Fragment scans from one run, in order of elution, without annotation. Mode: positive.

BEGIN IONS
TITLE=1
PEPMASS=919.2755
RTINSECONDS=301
73.0259 6
80.0517 7
87.0410 12
89.0566 47
102.0640 25
113.0558 5
117.0869 8
124.0763 32
131.0658 9
133.0814 100
134.0844 7
146.0888 24
155.0938 15
159.0961 4
168.1014 10
175.0909 9
177.1063 51
178.1100 3
190.1136 4
199.1188 6
221.1311 13
265.1559 4
END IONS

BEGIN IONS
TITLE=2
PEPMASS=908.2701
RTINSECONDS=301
73.0264 7
80.0519 7
87.0412 14
89.0566 49
102.0641 25
113.0557 5
115.0714 4
117.0869 9
124.0764 32
131.0655 9
133.0814 100
134.0847 7
146.0889 23
155.0940 15
159.0969 4
168.1012 10
175.0909 7
177.1063 50
190.1139 4
199.1185 7
221.1311 12
265.1553 4
END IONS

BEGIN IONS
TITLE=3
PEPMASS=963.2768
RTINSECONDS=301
73.0242 5
80.0497 7
87.0390 13
89.0544 48
102.0615 20
113.0529 5
117.0841 9
124.0734 28
131.0624 9
133.0781 100
134.0815 6
146.0853 23
155.0900 13
159.0926 4
168.0970 10
175.0862 9
177.1018 49
178.1055 4
190.1090 4
199.1141 7
219.1098 4
221.1254 14
END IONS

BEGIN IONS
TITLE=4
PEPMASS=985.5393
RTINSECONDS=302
73.0239 5
80.0498 7
87.0390 12
89.0546 46
102.0615 21
113.0531 5
117.0843 9
124.0735 29
131.0624 10
133.0780 100
134.0816 6
144.0683 5
146.0852 20
155.0902 13
159.0922 5
168.0972 11
175.0861 9
177.1018 53
190.1089 6
199.1140 7
221.1250 14
265.1493 5
END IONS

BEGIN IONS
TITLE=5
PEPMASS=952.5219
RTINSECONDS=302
73.0240 5
80.0501 7
87.0387 14
89.0544 43
102.0617 22
113.0524 5
117.0837 8
124.0734 31
131.0625 8
133.0781 100
134.0812 6
144.0683 4
146.0852 22
155.0902 12
159.0925 5
168.0974 9
175.0858 9
177.1021 50
190.1093 4
199.1134 6
221.1255 13
265.1489 4
END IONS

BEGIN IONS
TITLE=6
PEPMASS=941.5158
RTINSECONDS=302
73.0237 5
80.0495 7
87.0388 13
89.0542 48
102.0616 20
113.0531 6
117.0842 7
124.0732 29
131.0629 9
133.0782 100
134.0811 6
144.0689 5
146.0854 20
155.0902 13
159.0923 4
166.0801 4
168.0972 10
175.0862 8
177.1018 42
190.1091 5
199.1136 6
221.1255 13
END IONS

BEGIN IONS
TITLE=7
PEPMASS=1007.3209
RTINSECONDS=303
80.0515 5
87.0407 15
89.0563 49
102.0636 18
113.0554 6
117.0869 10
124.0758 24
131.0654 10
133.0808 100
134.0842 7
144.0716 7
146.0881 21
155.0937 11
166.0843 8
168.1008 10
175.0899 8
177.1054 51
188.0959 6
190.1132 5
199.1177 7
221.1303 17
265.1546 7
END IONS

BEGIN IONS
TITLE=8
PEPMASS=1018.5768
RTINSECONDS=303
87.0406 14
89.0563 50
102.0636 17
113.0553 6
117.0862 10
124.0758 25
131.0654 8
133.0808 100
134.0837 8
144.0709 9
146.0883 18
155.0935 11
159.0954 5
166.0836 10
168.1007 10
175.0889 10
177.1052 58
188.0966 8
190.1125 5
199.1171 5
221.1299 18
265.1546 7
END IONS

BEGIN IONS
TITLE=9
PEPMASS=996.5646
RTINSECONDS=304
87.0408 16
89.0561 45
102.0634 19
113.0552 6
117.0865 9
124.0761 24
131.0654 9
133.0806 100
134.0847 6
144.0713 12
146.0886 19
155.0928 10
159.0954 5
166.0833 11
168.1009 7
175.0898 8
177.1056 49
188.0963 6
199.1174 6
210.1089 5
221.1298 17
265.1544 6
END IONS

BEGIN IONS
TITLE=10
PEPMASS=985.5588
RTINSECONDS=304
87.0405 9
89.0564 47
102.0636 18
113.0555 5
117.0867 8
124.0755 22
131.0654 7
133.0808 100
134.0846 6
144.0719 8
146.0883 19
155.0929 8
166.0846 11
168.1006 11
175.0894 10
177.1055 50
178.1088 6
188.0958 8
199.1188 6
210.1085 6
221.1302 14
265.1555 6
END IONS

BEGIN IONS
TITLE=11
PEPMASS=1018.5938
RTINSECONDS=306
87.0429 13
89.0579 43
102.0687 6
117.0897 8
124.0790 26
131.0679 6
133.0837 100
134.0870 8
144.0737 14
146.0923 17
155.0962 12
166.0878 24
168.1023 8
175.0937 19
177.1095 64
188.0996 17
210.1117 10
221.1358 14
232.1265 9
265.1595 9
276.1553 7
283.1698 7
END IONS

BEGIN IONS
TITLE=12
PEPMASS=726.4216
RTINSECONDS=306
73.0273 10
80.0528 12
87.0421 15
89.0580 60
102.0653 26
113.0576 4
117.0883 7
124.0780 31
131.0675 7
133.0834 100
134.0873 6
144.0739 20
146.0910 17
155.0951 7
166.0870 15
168.1040 7
175.0913 5
177.1089 47
188.0997 11
210.1121 6
221.1341 10
232.1245 5
END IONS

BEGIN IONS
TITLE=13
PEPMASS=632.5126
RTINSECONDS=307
73.0270 23
80.0527 17
87.0426 18
89.0580 75
102.0654 39
111.0715 4
113.0582 5
117.0887 6
124.0784 40
131.0677 7
133.0833 100
134.0864 6
144.0738 13
146.0904 18
155.0962 9
166.0868 11
168.1033 6
175.0919 6
177.1088 45
188.0996 6
221.1342 11
613.3284 5
END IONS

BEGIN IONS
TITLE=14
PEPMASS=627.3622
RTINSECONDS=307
73.0269 16
80.0528 17
87.0424 20
89.0579 71
102.0654 37
113.0582 4
117.0886 6
124.0780 43
131.0679 6
133.0832 100
134.0867 7
144.0742 13
146.0911 19
155.0959 10
159.0989 4
166.0872 11
168.1030 7
175.0930 4
177.1091 44
188.1005 6
221.1345 10
481.2502 5
END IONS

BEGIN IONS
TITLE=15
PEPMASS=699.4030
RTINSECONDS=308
73.0268 15
80.0527 14
87.0424 15
89.0577 57
102.0649 36
117.0880 8
124.0778 37
131.0670 7
133.0827 100
134.0866 6
144.0736 18
146.0898 24
155.0954 13
166.0862 16
168.1030 8
175.0912 5
177.1082 47
188.0992 8
210.1111 5
221.1337 12
481.2505 4
657.3521 4
END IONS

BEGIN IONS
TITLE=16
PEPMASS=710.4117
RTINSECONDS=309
73.0270 13
80.0530 12
87.0415 16
89.0577 61
102.0652 34
113.0582 7
117.0879 6
124.0776 39
131.0676 9
133.0829 100
134.0862 5
144.0737 19
146.0912 21
155.0949 9
166.0855 17
168.1032 9
175.0929 7
177.1079 49
188.0984 13
190.1162 5
221.1341 11
232.1241 6
END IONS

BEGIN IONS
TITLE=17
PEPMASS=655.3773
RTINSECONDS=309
73.0264 14
80.0524 12
87.0421 17
89.0575 62
102.0651 38
117.0888 6
124.0780 40
131.0671 6
133.0828 100
134.0861 7
144.0741 13
146.0903 21
155.0951 11
166.0858 15
168.1031 8
177.1080 45
188.0986 11
190.1149 4
210.1121 6
221.1332 11
232.1239 5
301.1487 6
END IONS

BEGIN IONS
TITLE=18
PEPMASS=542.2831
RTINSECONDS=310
73.0272 14
80.0535 10
87.0432 4
89.0583 31
102.0662 15
123.0396 3
124.0788 14
131.0664 4
133.0840 36
144.0746 4
146.0939 4
162.1102 100
163.1139 10
177.1096 16
339.1723 6
483.2100 7
END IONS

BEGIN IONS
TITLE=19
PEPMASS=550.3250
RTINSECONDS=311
73.0273 28
80.0530 16
87.0426 14
89.0583 75
90.0619 6
101.0588 6
102.0659 44
111.0731 5
113.0574 9
124.0784 43
131.0651 7
133.0837 100
137.0594 7
144.0759 10
146.0908 20
168.1039 7
174.0695 7
177.1097 50
178.1131 5
181.0793 5
221.1339 6
481.2540 5
END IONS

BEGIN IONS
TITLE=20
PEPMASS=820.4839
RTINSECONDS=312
73.0284 6
80.0530 8
87.0434 14
89.0589 56
102.0673 21
117.0904 8
124.0799 41
131.0690 10
133.0854 100
144.0758 15
146.0922 26
155.0993 11
166.0889 14
168.1063 14
177.1117 59
178.1163 6
188.1021 10
190.1177 6
199.1259 8
210.1151 12
221.1378 12
301.1530 6
END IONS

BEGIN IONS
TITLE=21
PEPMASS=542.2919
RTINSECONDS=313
73.0285 5
89.0600 13
102.0677 6
124.0806 5
133.0861 10
162.1128 100
163.1158 8
177.1126 6
339.1762 4
381.1862 4
483.2182 9
END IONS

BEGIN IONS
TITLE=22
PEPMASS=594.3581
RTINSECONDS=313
73.0286 24
80.0545 19
87.0443 15
89.0596 73
102.0676 44
113.0598 6
115.0757 6
124.0804 41
131.0704 6
133.0860 100
134.0892 8
137.0612 5
144.0775 11
146.0938 22
155.0995 10
166.0895 10
168.1086 5
177.1128 43
188.1039 6
221.1388 7
343.1666 27
344.1701 5
END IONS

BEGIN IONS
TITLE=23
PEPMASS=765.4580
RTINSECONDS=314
73.0288 14
80.0539 14
87.0445 19
89.0597 63
102.0676 22
113.0596 13
117.0917 7
124.0805 33
133.0862 100
144.0774 23
146.0948 24
155.0993 8
166.0904 19
168.1075 10
177.1126 51
188.1038 13
210.1170 11
221.1383 15
232.1316 9
301.1549 26
302.1589 7
332.1878 8
END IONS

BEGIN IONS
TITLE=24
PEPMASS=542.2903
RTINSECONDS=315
73.0290 8
89.0595 17
102.0676 10
115.0739 4
124.0803 10
133.0859 22
146.0935 4
162.1125 100
163.1151 7
177.1128 8
181.0836 4
339.1750 7
381.1862 4
421.2350 4
483.2182 9
484.2194 3
END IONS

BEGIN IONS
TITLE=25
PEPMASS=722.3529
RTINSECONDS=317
73.0285 8
80.0539 10
87.0435 10
89.0600 40
102.0672 21
124.0804 25
133.0857 77
144.0763 15
146.0938 17
166.0883 19
168.1070 11
177.1119 39
221.1373 12
301.1562 11
343.1621 8
472.1863 44
473.1930 24
474.2031 10
597.2689 100
598.2722 42
599.2747 12
600.2853 9
END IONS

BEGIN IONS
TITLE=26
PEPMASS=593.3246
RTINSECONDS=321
73.0275 3
89.0584 10
102.0655 5
105.0315 5
124.0754 11
133.0840 11
149.0569 11
177.1089 4
180.0994 100
181.1022 11
303.1661 49
304.1693 9
343.1609 20
344.1672 12
468.2426 12
469.2444 4
END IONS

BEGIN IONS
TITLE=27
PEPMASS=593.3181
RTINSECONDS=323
89.0573 7
102.0654 3
124.0743 10
133.0820 10
149.0554 6
177.1077 3
180.0973 100
181.1007 11
303.1629 49
304.1664 11
343.1574 18
344.1644 11
468.2374 9
END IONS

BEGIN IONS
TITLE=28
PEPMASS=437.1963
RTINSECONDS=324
97.0624 8
109.0606 7
123.0780 6
162.1078 7
179.0620 6
192.0968 17
224.1004 18
235.1252 5
249.1001 5
252.0956 44
253.1030 6
266.1096 7
267.1092 5
284.1190 6
294.1018 10
302.1486 7
310.1013 39
311.1025 10
312.1150 100
313.1203 26
314.1217 5
435.2597 15
END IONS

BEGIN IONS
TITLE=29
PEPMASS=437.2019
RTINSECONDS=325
192.0987 11
218.0781 4
224.1032 18
225.1056 3
252.0981 38
253.1009 9
266.1121 4
267.1182 4
284.1238 6
294.1075 7
310.1029 8
312.1184 100
313.1226 18
314.1245 4
435.2620 4
END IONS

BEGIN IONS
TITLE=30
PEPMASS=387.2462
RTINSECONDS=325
97.0623 63
109.0629 75
121.0990 26
123.0774 29
137.0934 25
143.0832 38
145.0986 38
147.1140 28
157.0974 29
159.1135 38
163.1110 24
185.1294 37
197.1294 34
199.1444 42
209.1273 27
213.1628 29
223.1433 26
227.1396 39
323.2326 100
333.2166 33
351.2275 77
369.2360 94
END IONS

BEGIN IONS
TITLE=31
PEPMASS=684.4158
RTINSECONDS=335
89.0589 25
123.0404 10
124.0803 16
133.0844 34
144.0766 8
155.1010 7
162.1110 100
163.1138 12
166.0863 8
177.1124 13
180.1010 11
188.1013 8
237.1078 7
303.1686 9
323.1829 9
381.1931 9
382.2532 10
500.2586 10
558.1104 14
559.1198 7
682.4005 8
684.4174 43
END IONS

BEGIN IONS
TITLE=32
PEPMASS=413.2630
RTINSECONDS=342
97.0643 4
109.0661 3
111.0784 4
119.0853 4
121.0618 3
121.0989 3
123.0396 5
123.0798 8
123.1152 2
125.0610 3
137.0582 2
139.0739 3
165.0536 2
175.1080 3
179.1043 4
209.0775 9
223.0924 3
251.0907 2
255.1146 3
267.1171 2
411.2450 3
413.2644 100
END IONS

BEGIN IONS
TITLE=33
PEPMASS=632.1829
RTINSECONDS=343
89.0587 25
123.0414 26
123.0798 32
124.0806 32
133.0853 59
144.0760 26
177.1116 35
181.0826 29
195.0989 22
237.1087 21
292.0871 100
293.0926 22
294.0848 25
305.0934 23
329.1575 23
408.1475 25
424.1416 32
426.1549 30
452.1373 82
453.1445 25
454.1370 38
470.1530 42
END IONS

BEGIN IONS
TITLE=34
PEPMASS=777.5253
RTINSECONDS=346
89.0595 4
123.0404 7
123.0809 4
133.0853 7
137.0564 6
255.1200 3
271.1123 3
325.2507 32
326.2557 10
335.2352 3
353.2460 13
354.2481 3
371.2555 100
372.2595 29
373.2712 4
389.2667 15
390.2702 4
437.1916 3
END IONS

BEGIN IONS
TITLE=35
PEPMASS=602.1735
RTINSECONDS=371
278.0707 66
279.0767 22
280.0709 24
292.0880 22
392.1177 50
394.1320 100
395.1381 35
396.1313 25
410.1279 68
411.1331 25
412.1406 71
413.1356 22
438.1220 80
439.1257 30
440.1208 33
456.1310 65
458.1304 27
472.1106 56
473.1106 23
474.1064 20
584.1595 25
602.1707 19
END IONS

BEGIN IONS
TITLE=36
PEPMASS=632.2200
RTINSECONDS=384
123.0406 11
123.0809 9
133.0842 9
137.0573 12
145.0649 31
177.0903 100
178.0937 12
179.1043 17
181.0822 8
190.0987 9
197.0774 10
209.0771 8
237.1098 10
255.1180 9
278.0712 11
292.0875 34
293.0957 8
294.0856 11
468.1709 71
469.1732 23
470.1682 24
614.2123 11
END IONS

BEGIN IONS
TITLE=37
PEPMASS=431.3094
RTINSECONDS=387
97.0662 13
106.0486 32
109.0646 11
116.0317 17
121.0997 20
123.0414 11
123.0803 26
123.1169 15
135.1175 16
139.0751 11
145.0600 100
149.0948 16
161.0964 10
161.1315 10
163.0721 18
165.0892 16
169.0860 15
209.0764 17
223.0923 14
251.2327 10
280.2627 32
298.2743 11
END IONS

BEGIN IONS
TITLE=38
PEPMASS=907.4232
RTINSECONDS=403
97.0656 13
123.0422 27
181.0828 14
271.1431 22
464.1819 16
465.1849 13
519.2574 12
587.2886 13
601.2661 85
602.2676 27
615.2997 27
619.2756 20
715.3190 21
716.3176 14
752.3253 48
753.3331 22
827.4070 13
871.4041 27
889.4102 100
890.4171 52
891.4225 20
907.4192 48
END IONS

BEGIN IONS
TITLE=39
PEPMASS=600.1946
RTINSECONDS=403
95.0861 10
123.0408 31
137.0554 10
145.0641 19
163.0740 37
164.0793 10
181.0814 10
197.0775 18
209.0768 11
223.0911 11
255.1193 9
278.0728 13
279.0805 15
292.0881 100
293.0915 19
294.0870 27
295.1486 12
311.1457 10
329.1570 11
454.1552 73
455.1599 24
456.1522 25
END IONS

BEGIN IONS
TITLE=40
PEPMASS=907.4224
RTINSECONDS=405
133.0848 16
137.0572 13
197.0769 16
237.1088 16
464.1767 13
583.2587 16
601.2647 77
602.2640 32
603.2753 17
615.2998 28
619.2756 15
715.3202 39
716.3197 23
752.3271 33
753.3289 21
827.4104 16
871.3964 16
872.3995 18
889.4072 100
890.4126 67
891.4180 31
907.4235 48
END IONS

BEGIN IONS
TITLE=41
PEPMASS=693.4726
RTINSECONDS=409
97.0634 2
115.0729 2
123.0420 3
123.0791 2
133.0886 2
137.0572 3
144.0774 2
169.0852 2
179.0637 2
181.0852 3
181.1191 2
193.0838 2
197.0751 2
209.0764 3
223.0932 2
237.1099 2
255.1210 3
311.1480 2
329.1559 2
365.1544 2
381.1880 2
693.4727 100
END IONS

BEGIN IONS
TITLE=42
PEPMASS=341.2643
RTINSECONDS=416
81.0700 8
95.0852 8
97.0653 14
105.0309 10
109.0642 9
109.1021 10
111.0832 10
121.0993 15
123.0807 19
137.0939 17
139.0734 11
149.1319 8
161.0967 8
173.1319 7
177.1294 7
181.0819 12
183.0627 13
189.1666 8
193.0837 8
209.0756 28
339.1372 8
341.2651 100
END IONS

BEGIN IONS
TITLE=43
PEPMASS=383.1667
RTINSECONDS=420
95.0846 28
99.0452 33
109.0997 39
121.0605 26
123.0414 100
123.0811 28
137.0581 38
139.0745 47
159.1156 25
163.0723 25
177.0880 25
179.1030 36
181.0815 33
193.0838 33
197.0792 27
209.0784 70
223.0938 31
237.1084 54
253.1064 38
255.1212 40
267.1215 25
381.1830 30
END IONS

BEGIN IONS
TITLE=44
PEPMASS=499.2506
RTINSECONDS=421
97.0653 10
109.0631 17
123.0411 30
123.0794 14
137.0573 19
139.0735 16
163.0743 9
179.1054 10
181.0834 34
193.0839 10
195.0984 14
197.0763 17
209.0784 11
237.1090 29
251.1239 11
253.1031 11
253.1415 9
255.1149 11
267.1196 20
283.1193 10
497.3170 100
499.2457 9
END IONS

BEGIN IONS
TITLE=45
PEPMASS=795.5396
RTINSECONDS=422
97.0634 1
109.0998 1
123.0415 4
123.0800 2
137.0547 2
147.1173 1
179.0645 1
181.0831 2
195.0980 1
197.0768 1
209.0779 2
237.1090 2
251.1246 1
255.1207 2
293.1342 1
311.1464 1
385.1823 1
403.1946 1
415.1902 1
437.2101 1
793.4037 1
795.5410 100
END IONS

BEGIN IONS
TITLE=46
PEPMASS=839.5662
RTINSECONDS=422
121.0645 1
123.0407 2
123.0806 2
133.0868 2
137.0562 2
181.0825 2
183.0645 1
193.0867 1
197.0766 2
209.0781 3
211.0943 4
223.0920 1
237.1085 2
255.1216 1
271.1127 1
295.1497 2
309.1628 1
383.2083 1
399.1996 1
441.2106 2
837.4515 2
839.5660 100
END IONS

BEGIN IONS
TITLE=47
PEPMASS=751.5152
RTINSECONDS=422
97.0645 1
123.0410 2
123.0795 2
124.0795 1
133.0861 2
137.0566 1
177.1114 1
181.0817 1
193.0828 1
195.1000 1
197.0769 1
209.0772 2
221.1161 2
223.0917 1
237.1109 1
255.1154 1
323.1459 1
329.1586 1
341.1586 1
357.2765 1
441.2477 1
751.5150 100
END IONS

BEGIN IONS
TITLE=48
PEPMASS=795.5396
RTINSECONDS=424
97.0661 1
113.0584 1
123.0419 2
123.0796 1
133.0852 1
137.0568 1
139.0741 1
181.0836 1
197.0782 1
209.0805 1
211.0954 1
223.0940 1
237.1091 1
255.1204 1
271.1113 1
281.1364 1
309.1649 1
311.1416 1
329.1552 1
357.1459 1
793.3842 1
795.5411 100
END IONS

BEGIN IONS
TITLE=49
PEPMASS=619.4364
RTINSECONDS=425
123.0414 1
123.0801 1
133.0849 1
163.0715 1
181.0828 1
211.0939 1
237.1078 1
311.1437 1
329.1573 1
331.9539 1
393.9685 3
413.9745 2
415.9737 2
455.9882 2
457.9848 1
475.9904 2
477.9860 5
540.0032 13
541.0004 1
558.0150 4
617.4187 1
619.4365 100
END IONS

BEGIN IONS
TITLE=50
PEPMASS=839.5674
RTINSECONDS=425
97.0644 2
123.0418 3
123.0803 1
133.0844 1
137.0577 3
165.0514 1
169.0853 1
181.0821 3
197.0766 3
207.0987 1
209.0774 2
211.0936 2
221.1119 1
237.1058 1
267.1189 1
271.1169 1
279.1194 1
295.1472 1
415.1914 1
453.2063 1
836.4355 1
839.5659 100
END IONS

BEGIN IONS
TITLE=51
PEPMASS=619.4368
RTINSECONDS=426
123.0404 1
123.0783 1
137.0567 1
197.0772 1
289.9434 1
329.9577 1
331.9514 1
351.9607 1
353.9566 1
393.9670 2
413.9739 2
415.9701 1
455.9854 3
457.9840 1
475.9919 2
477.9879 4
540.0032 10
541.0046 1
558.0143 3
602.0159 1
617.4082 1
619.4370 100
END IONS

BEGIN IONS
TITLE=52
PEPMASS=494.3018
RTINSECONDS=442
95.0857 23
97.0640 22
99.0438 12
109.0643 11
109.1021 29
123.0424 24
123.0808 34
137.0556 20
161.1335 11
165.0887 12
167.0694 11
181.0829 13
193.0824 17
196.0521 100
197.0504 12
198.0478 34
209.0769 22
214.0614 25
216.0611 13
235.1337 18
251.1248 18
267.1205 19
END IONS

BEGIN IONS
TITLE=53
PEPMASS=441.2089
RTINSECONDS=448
95.0852 83
97.0634 85
107.0850 45
109.0993 50
113.0611 46
121.1000 64
123.0407 97
123.0801 96
133.1005 60
135.1165 62
137.0962 58
139.1117 48
149.1325 72
159.1157 45
165.0895 50
177.1642 47
181.0840 69
187.1482 46
195.0983 59
209.0777 56
227.1798 45
237.1073 100
END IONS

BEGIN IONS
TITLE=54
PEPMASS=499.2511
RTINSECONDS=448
121.1008 49
123.0413 97
123.0799 100
137.0567 82
137.0949 43
177.0870 40
179.1059 41
181.0850 90
193.0829 77
195.1000 84
197.0773 62
209.0763 70
221.1119 36
223.0940 59
235.1319 58
237.1091 90
255.1175 33
277.1417 36
295.1521 54
497.2343 38
497.2690 50
499.2536 38
END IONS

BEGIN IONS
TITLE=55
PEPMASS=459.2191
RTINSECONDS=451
95.0490 10
95.0858 9
97.0642 12
111.0794 11
123.0429 35
123.0811 19
123.1150 8
137.0565 19
137.0968 9
153.0916 11
165.0897 11
179.1078 7
181.0818 22
183.0624 9
195.1008 11
197.0781 13
211.0945 14
253.1404 9
255.1198 27
269.1371 11
329.1563 14
457.3465 100
END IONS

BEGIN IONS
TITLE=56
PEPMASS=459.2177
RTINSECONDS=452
97.0648 32
109.1007 17
113.0597 18
121.0621 16
123.0400 26
123.0799 30
123.1179 16
137.0570 27
139.0732 20
165.0906 30
169.0847 16
179.1060 19
181.0833 25
183.0637 14
193.0826 17
195.0987 16
197.0774 27
237.1124 14
255.1199 27
267.1187 18
269.1388 22
457.3484 100
END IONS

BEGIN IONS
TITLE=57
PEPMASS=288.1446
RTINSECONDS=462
73.0467 14
99.0075 14
113.0234 19
115.0390 11
117.0182 10
131.0336 24
147.0655 32
149.0448 21
151.0239 15
161.0263 13
171.0471 33
173.0269 40
173.0629 99
174.0637 21
175.0419 100
176.0430 19
187.0421 77
188.0428 13
189.0578 60
190.0589 14
191.0384 13
191.0712 10
END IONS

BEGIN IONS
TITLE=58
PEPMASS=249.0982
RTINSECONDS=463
73.0466 42
99.0074 15
113.0238 35
115.0395 24
117.0169 18
124.0863 48
129.0546 25
131.0344 73
131.0706 30
133.0147 22
133.0494 24
147.0652 73
149.0436 42
151.0233 39
171.0472 42
173.0287 26
173.0617 56
175.0418 19
187.0425 100
188.0406 17
189.0572 40
191.0374 18
END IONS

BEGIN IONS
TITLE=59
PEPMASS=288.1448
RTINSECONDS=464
73.0464 16
99.0078 17
113.0233 18
117.0180 10
131.0341 28
133.0134 11
133.0493 10
147.0655 32
149.0448 20
151.0235 18
161.0266 15
171.0471 32
173.0268 34
173.0629 100
174.0634 17
175.0422 97
176.0426 16
187.0423 72
188.0437 13
189.0578 59
190.0585 10
191.0377 13
END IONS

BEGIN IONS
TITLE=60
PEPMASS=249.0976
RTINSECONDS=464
73.0469 47
99.0079 29
113.0237 27
115.0389 29
117.0180 31
124.0853 23
129.0538 20
131.0344 54
131.0703 34
133.0127 23
133.0504 37
147.0647 100
149.0443 47
151.0237 35
161.0253 22
171.0472 40
173.0268 43
173.0629 33
175.0420 46
187.0413 74
188.0428 25
189.0583 43
END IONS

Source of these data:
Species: Homo sapiens
Acquired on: maXis
Study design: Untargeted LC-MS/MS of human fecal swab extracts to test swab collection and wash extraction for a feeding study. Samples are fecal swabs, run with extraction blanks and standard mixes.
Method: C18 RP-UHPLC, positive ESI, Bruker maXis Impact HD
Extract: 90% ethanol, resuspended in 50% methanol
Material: feces (swab extract)
Data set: feeding study
